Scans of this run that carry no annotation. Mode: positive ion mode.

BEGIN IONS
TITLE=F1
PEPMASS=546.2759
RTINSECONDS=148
539.271 50
527.134 60
516.757 50
434.698 42
392.243 55
392.188 63
358.162 77
294.062 48
267.124 58
252.150 42
247.078 47
203.142 46
201.133 48
199.071 51
143.115 100
132.100 94
127.028 47
116.001 44
END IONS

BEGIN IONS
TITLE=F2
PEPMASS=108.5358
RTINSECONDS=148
98.705 8
98.512 100
98.423 6
97.516 6
95.008 28
87.001 36
END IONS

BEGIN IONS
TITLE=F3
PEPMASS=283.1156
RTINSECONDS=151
283.113 100
267.179 22
267.143 20
261.037 20
250.156 20
249.148 26
247.165 22
243.134 42
228.156 22
209.009 21
199.096 28
174.129 20
168.073 28
167.069 24
165.084 30
153.091 30
114.089 30
75.110 29
END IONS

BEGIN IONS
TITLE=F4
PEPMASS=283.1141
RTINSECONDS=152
283.115 100
281.144 30
267.185 28
265.106 29
249.154 25
243.128 25
240.994 24
239.048 27
223.130 26
213.087 24
169.090 33
141.086 32
140.066 28
132.105 40
119.863 32
103.078 32
97.063 32
95.044 27
END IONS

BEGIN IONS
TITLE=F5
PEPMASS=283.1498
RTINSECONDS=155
283.152 100
269.080 40
268.073 34
267.146 32
266.140 42
264.030 41
261.140 40
256.032 32
251.097 43
247.184 37
247.049 32
223.115 42
197.129 30
177.003 30
165.071 35
150.912 37
123.042 42
100.045 30
END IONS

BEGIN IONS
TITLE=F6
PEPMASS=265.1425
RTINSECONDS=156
265.145 74
249.139 48
248.144 47
231.121 100
229.145 32
221.160 42
215.135 30
213.116 32
205.119 44
201.110 32
199.105 44
193.098 32
175.072 33
166.088 46
147.080 44
128.022 34
120.079 30
111.045 38
END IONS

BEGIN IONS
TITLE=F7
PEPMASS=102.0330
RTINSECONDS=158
99.529 38
88.022 13
79.019 100
END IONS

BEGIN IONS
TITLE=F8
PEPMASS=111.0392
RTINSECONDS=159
109.038 63
99.014 100
91.031 64
79.018 48
END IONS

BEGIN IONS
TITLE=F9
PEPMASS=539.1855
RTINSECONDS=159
539.189 100
532.915 51
528.262 56
524.231 54
497.166 52
491.160 47
436.673 51
400.161 44
337.111 56
336.666 46
307.054 54
270.039 44
269.134 50
213.119 43
211.125 52
203.034 49
178.065 44
167.075 64
END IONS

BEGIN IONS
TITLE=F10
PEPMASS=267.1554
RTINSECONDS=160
265.210 76
256.048 76
225.163 98
214.113 76
204.766 34
196.062 10
191.067 79
189.140 76
178.102 100
173.092 66
159.181 24
153.051 83
120.978 59
99.045 72
END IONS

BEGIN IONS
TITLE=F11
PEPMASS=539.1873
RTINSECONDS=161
539.189 100
523.135 21
507.498 24
475.120 21
430.955 22
365.217 22
337.181 22
318.133 24
298.239 21
283.151 23
267.163 29
266.153 20
248.094 21
211.150 21
165.087 24
153.051 28
136.078 25
103.038 21
END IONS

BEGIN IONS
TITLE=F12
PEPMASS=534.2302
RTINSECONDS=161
522.258 43
514.770 39
513.887 38
465.910 40
371.152 41
345.038 34
330.682 34
327.062 35
324.114 34
315.121 58
297.114 51
271.094 100
253.082 33
235.118 38
232.034 40
179.067 33
137.058 95
125.946 36
END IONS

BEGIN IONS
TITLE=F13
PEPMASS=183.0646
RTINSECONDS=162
183.063 100
177.980 75
167.113 35
159.969 94
156.149 21
156.077 26
155.066 45
141.958 23
140.046 28
139.007 31
137.096 29
128.090 26
125.062 29
124.048 24
123.042 62
115.978 29
109.097 20
95.050 25
END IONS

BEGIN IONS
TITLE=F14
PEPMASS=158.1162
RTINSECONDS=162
158.114 100
141.959 41
141.146 12
141.089 24
139.965 35
116.102 18
97.968 24
86.095 26
END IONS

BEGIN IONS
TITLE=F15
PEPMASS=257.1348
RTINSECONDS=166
254.105 92
239.152 65
239.118 58
239.094 61
238.222 55
223.136 65
223.065 97
222.157 37
215.129 44
211.142 68
203.136 59
198.113 61
196.212 75
163.077 100
157.054 75
156.079 41
117.051 51
105.033 68
END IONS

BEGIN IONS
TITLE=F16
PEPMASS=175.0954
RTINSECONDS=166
175.098 100
158.005 33
157.136 14
157.088 89
139.070 24
112.080 22
111.081 38
106.988 32
END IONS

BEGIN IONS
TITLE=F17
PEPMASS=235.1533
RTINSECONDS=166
219.098 38
217.140 100
217.117 32
214.055 27
199.054 28
195.920 17
191.064 25
171.120 19
157.067 15
144.108 31
143.122 19
143.104 39
125.095 43
111.045 20
109.062 15
101.058 26
98.100 18
95.081 26
END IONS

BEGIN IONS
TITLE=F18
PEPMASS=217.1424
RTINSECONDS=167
201.087 32
200.096 19
199.102 71
198.077 17
191.106 49
189.081 57
183.092 49
181.083 52
180.114 64
174.064 100
171.109 81
169.069 80
155.072 65
154.094 44
111.045 79
101.056 69
END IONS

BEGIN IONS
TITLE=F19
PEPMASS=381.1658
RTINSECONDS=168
381.168 64
371.665 41
329.172 54
323.173 50
323.066 66
263.100 42
227.100 49
215.141 40
203.173 57
187.144 52
179.067 45
175.072 42
147.052 55
143.117 49
139.049 100
133.090 53
133.071 42
110.032 64
END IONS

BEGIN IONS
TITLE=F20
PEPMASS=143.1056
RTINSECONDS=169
143.103 100
125.102 48
125.028 26
97.101 76
88.951 38
END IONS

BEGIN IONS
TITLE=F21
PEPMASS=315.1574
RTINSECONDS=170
313.149 62
297.148 65
297.094 49
279.138 48
273.043 45
251.135 48
230.897 43
225.093 62
211.074 100
194.071 60
189.080 53
183.090 52
152.042 48
149.060 44
120.081 85
107.052 60
93.070 48
91.052 51
END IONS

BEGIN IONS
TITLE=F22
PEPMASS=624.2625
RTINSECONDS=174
622.029 41
621.646 42
621.587 46
551.326 50
475.263 36
392.653 52
353.157 35
332.941 41
319.134 46
317.126 46
307.089 43
296.118 38
259.123 50
239.140 54
198.084 86
197.079 100
165.056 39
153.086 35
END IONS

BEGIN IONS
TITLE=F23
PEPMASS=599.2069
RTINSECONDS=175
599.208 100
588.177 39
582.310 38
544.746 38
441.768 51
417.155 47
406.220 39
405.199 42
366.144 44
307.148 37
279.098 37
267.126 47
249.109 62
205.079 45
205.048 69
204.809 39
166.087 39
90.036 37
END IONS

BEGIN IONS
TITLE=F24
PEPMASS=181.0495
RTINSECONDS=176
181.052 100
165.122 36
163.039 26
162.005 36
159.968 29
159.867 30
147.117 35
143.996 38
142.025 24
138.031 26
134.096 29
123.078 46
123.047 34
122.972 29
114.031 30
100.934 26
97.968 33
97.059 30
END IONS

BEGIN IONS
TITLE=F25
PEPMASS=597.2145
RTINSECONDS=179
565.244 30
535.883 28
421.185 41
383.045 33
359.118 36
343.109 37
270.183 28
250.110 38
249.113 100
232.058 32
222.086 28
204.078 50
191.100 29
188.067 30
181.070 31
181.049 42
167.071 47
132.069 28
END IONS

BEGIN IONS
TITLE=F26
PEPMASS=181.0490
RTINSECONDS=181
181.047 100
165.092 26
159.969 20
151.085 11
145.053 21
135.113 16
131.000 8
113.957 16
98.120 7
89.942 23
85.026 19
81.065 2
END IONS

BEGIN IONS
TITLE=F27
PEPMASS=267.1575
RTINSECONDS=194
267.155 100
251.174 34
250.149 20
249.195 26
239.149 25
233.149 17
209.119 50
195.117 21
185.099 22
173.100 22
167.110 41
157.099 24
148.087 20
129.052 38
125.131 28
107.047 31
99.049 33
95.045 19
END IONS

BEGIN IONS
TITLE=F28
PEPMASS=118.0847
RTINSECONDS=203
118.086 100
99.780 20
99.419 2
END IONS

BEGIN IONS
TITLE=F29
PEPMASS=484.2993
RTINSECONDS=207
484.301 100
465.243 22
391.802 22
365.156 22
345.052 18
315.133 21
299.910 19
286.189 23
282.091 20
239.088 26
233.073 19
219.136 18
203.091 20
187.890 23
181.075 20
177.048 21
140.129 28
101.060 24
END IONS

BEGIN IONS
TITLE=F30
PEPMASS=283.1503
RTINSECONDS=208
260.181 100
247.072 60
235.111 69
214.992 52
207.097 80
190.106 8
186.897 82
182.125 51
163.108 80
161.096 71
125.057 73
121.061 47
109.062 42
85.047 90
END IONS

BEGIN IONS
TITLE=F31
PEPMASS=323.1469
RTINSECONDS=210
321.047 60
306.202 63
305.190 53
269.155 60
263.174 57
245.066 71
223.130 60
192.077 70
191.125 63
184.070 67
173.128 54
165.130 52
165.097 64
149.091 51
134.082 61
132.094 71
125.095 45
104.053 100
END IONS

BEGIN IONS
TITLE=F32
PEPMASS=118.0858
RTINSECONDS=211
118.088 100
99.039 15
END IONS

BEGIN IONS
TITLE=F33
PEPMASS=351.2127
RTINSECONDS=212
351.209 100
349.197 33
333.199 25
313.005 31
310.222 36
303.193 31
293.146 25
290.328 28
246.931 25
236.094 49
235.093 37
217.143 33
183.101 29
177.101 28
168.042 25
153.083 26
128.076 30
125.095 29
END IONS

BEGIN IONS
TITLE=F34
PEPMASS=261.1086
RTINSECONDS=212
261.109 100
245.139 66
245.101 47
244.153 56
243.060 33
242.110 46
227.148 49
227.127 45
225.190 59
225.148 44
210.120 59
207.137 39
206.005 19
183.138 46
163.108 43
156.104 38
139.077 68
105.072 51
END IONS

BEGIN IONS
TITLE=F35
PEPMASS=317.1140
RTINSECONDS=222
317.114 100
299.198 36
299.160 43
283.167 62
282.288 38
272.108 76
270.193 37
267.088 42
255.177 38
207.019 36
201.023 41
185.034 37
150.061 37
137.973 37
121.098 44
107.048 37
99.041 38
97.030 36
END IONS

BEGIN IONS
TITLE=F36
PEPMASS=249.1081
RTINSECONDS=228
249.107 100
232.925 29
213.116 23
207.085 47
169.036 38
117.993 33
END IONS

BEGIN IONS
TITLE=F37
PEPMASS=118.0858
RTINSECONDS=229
118.087 100
87.927 4
END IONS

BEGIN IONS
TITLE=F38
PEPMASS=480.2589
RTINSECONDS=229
480.258 28
478.758 25
349.175 32
323.148 28
305.843 28
301.175 27
285.843 30
284.174 26
283.171 100
283.044 26
232.176 25
227.130 30
201.133 26
187.141 28
121.061 28
107.052 27
102.067 25
101.058 25
END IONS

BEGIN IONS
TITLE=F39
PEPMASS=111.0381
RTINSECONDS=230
105.017 40
100.858 24
100.029 34
100.009 34
99.011 79
97.027 41
95.074 22
91.124 7
90.897 35
89.940 34
88.023 40
79.018 100
END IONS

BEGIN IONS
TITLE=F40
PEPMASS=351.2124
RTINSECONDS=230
351.216 100
349.199 30
349.164 31
333.250 21
333.206 21
317.218 28
315.186 27
280.125 26
273.152 24
251.160 24
229.057 24
224.108 28
167.113 24
166.123 30
162.079 24
151.041 22
110.067 32
93.082 27
END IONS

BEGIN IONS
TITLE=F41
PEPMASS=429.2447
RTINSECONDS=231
427.250 53
315.104 53
305.193 55
295.177 58
293.206 99
249.082 52
243.950 56
231.156 55
223.130 64
209.133 57
177.117 58
177.066 58
167.064 63
143.105 77
139.103 52
137.092 59
123.042 100
99.045 57
END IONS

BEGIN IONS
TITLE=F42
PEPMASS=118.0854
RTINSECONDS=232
118.085 100
98.992 20
END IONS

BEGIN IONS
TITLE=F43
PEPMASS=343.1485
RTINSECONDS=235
341.134 42
330.110 65
327.213 43
326.017 49
309.263 49
298.905 50
294.096 73
227.157 45
207.099 45
182.055 52
175.098 50
167.108 48
165.125 100
163.073 65
130.073 52
123.119 50
105.030 50
102.019 49
END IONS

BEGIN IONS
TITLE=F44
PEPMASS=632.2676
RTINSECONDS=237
527.166 20
445.133 21
418.167 26
417.158 100
407.034 21
316.065 20
279.147 20
267.107 20
263.092 28
257.134 30
192.074 20
191.065 36
179.104 24
175.112 21
167.067 31
163.075 22
130.084 20
117.072 21
END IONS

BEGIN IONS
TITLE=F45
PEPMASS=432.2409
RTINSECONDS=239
432.241 100
414.220 35
412.241 21
349.063 21
332.126 22
296.970 29
294.164 31
292.237 22
258.111 39
240.106 21
228.099 22
213.109 37
209.110 23
201.051 21
171.099 23
153.115 21
133.085 25
111.077 22
END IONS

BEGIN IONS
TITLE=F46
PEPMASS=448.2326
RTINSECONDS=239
442.203 48
432.241 46
411.204 54
404.084 41
400.658 43
295.185 39
292.187 37
291.199 100
273.185 40
247.090 38
235.130 42
219.104 46
169.020 53
166.084 53
153.088 39
139.061 45
115.072 43
102.063 39
END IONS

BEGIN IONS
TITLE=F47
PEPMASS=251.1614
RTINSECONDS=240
251.161 100
235.166 28
217.119 18
208.943 17
190.957 23
149.064 38
85.063 34
END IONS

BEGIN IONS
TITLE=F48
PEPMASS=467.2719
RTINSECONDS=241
360.155 71
351.180 73
316.999 84
280.831 68
278.099 73
277.132 87
251.125 73
245.129 79
231.123 100
228.090 69
225.151 91
223.095 88
209.081 88
193.051 76
189.113 75
177.111 75
162.066 88
143.089 69
END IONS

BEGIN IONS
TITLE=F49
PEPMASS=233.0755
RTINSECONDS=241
233.076 79
217.143 44
217.110 70
168.922 49
155.072 29
153.128 32
147.117 53
136.922 58
111.041 60
105.033 100
END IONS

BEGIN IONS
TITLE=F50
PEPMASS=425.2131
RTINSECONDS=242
425.212 100
417.232 37
396.245 43
393.248 36
387.909 35
371.098 36
303.100 37
302.197 50
299.133 38
243.150 39
231.138 34
209.073 36
171.066 40
161.096 39
123.078 37
115.055 39
99.043 39
85.065 36
END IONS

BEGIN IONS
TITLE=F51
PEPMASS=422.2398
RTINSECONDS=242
385.226 63
382.256 75
365.133 72
354.174 72
343.076 61
243.116 76
229.145 71
227.130 92
215.185 58
214.113 68
199.095 63
178.129 84
173.128 59
145.101 100
137.096 96
125.102 70
125.062 64
123.053 99
END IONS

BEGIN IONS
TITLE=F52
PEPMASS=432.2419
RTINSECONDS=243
397.303 49
377.242 54
342.193 52
311.227 100
307.187 48
293.214 58
265.181 49
260.011 50
201.054 48
199.105 52
195.136 50
190.063 48
167.071 48
159.111 52
158.115 64
155.070 54
135.079 52
107.084 52
END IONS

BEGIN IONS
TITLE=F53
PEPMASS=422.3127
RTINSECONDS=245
378.290 50
370.260 48
369.256 47
367.233 48
365.137 51
353.217 53
270.175 48
269.172 70
249.166 53
229.144 100
211.090 48
204.132 44
196.073 54
177.051 44
167.149 46
165.128 47
159.001 46
131.075 60
END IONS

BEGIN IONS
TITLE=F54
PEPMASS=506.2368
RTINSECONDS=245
488.349 58
471.200 83
469.280 56
452.318 41
442.479 57
378.944 45
338.204 40
328.077 42
321.154 42
309.147 100
293.119 50
268.031 45
238.093 42
219.125 43
149.098 80
147.042 42
133.090 42
108.051 42
END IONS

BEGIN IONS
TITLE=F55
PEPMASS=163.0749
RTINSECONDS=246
163.071 100
149.062 39
144.995 42
144.001 50
143.065 75
128.092 36
113.027 43
105.029 30
96.938 25
END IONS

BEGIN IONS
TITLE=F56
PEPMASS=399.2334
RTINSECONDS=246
399.233 100
383.236 49
365.201 75
355.908 41
347.171 36
339.217 58
329.216 52
313.114 65
287.048 39
267.159 47
264.169 40
255.158 60
247.143 41
233.156 48
225.154 50
217.122 49
125.091 38
99.045 54
END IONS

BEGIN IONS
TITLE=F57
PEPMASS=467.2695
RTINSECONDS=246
467.271 100
446.128 52
423.922 52
421.258 48
413.252 81
382.777 50
309.176 50
261.105 54
259.146 71
235.166 60
227.128 57
225.145 50
211.130 57
165.092 59
141.089 53
140.071 66
139.053 58
131.066 56
END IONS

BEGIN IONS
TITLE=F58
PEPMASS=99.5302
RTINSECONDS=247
99.531 65
97.030 100
85.791 5
END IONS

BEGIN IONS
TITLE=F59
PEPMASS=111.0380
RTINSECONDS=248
106.013 35
102.033 24
100.089 6
97.036 25
96.008 27
88.022 100
79.019 34
END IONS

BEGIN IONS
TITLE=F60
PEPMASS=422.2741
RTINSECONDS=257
405.241 16
388.241 23
387.236 100
375.234 10
367.385 10
311.186 12
268.063 9
245.138 48
242.145 10
239.134 9
227.128 12
221.080 12
217.143 22
215.126 10
189.111 37
183.109 13
171.102 15
125.094 20
END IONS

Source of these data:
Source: Homo sapiens
Instrument: maXis
Material: skin swab, Foot
Treatment: personal products resumed
Clinical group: healthy
Method: C18 positive ESI, maXis Q-TOF
Time: week 8
Dataset: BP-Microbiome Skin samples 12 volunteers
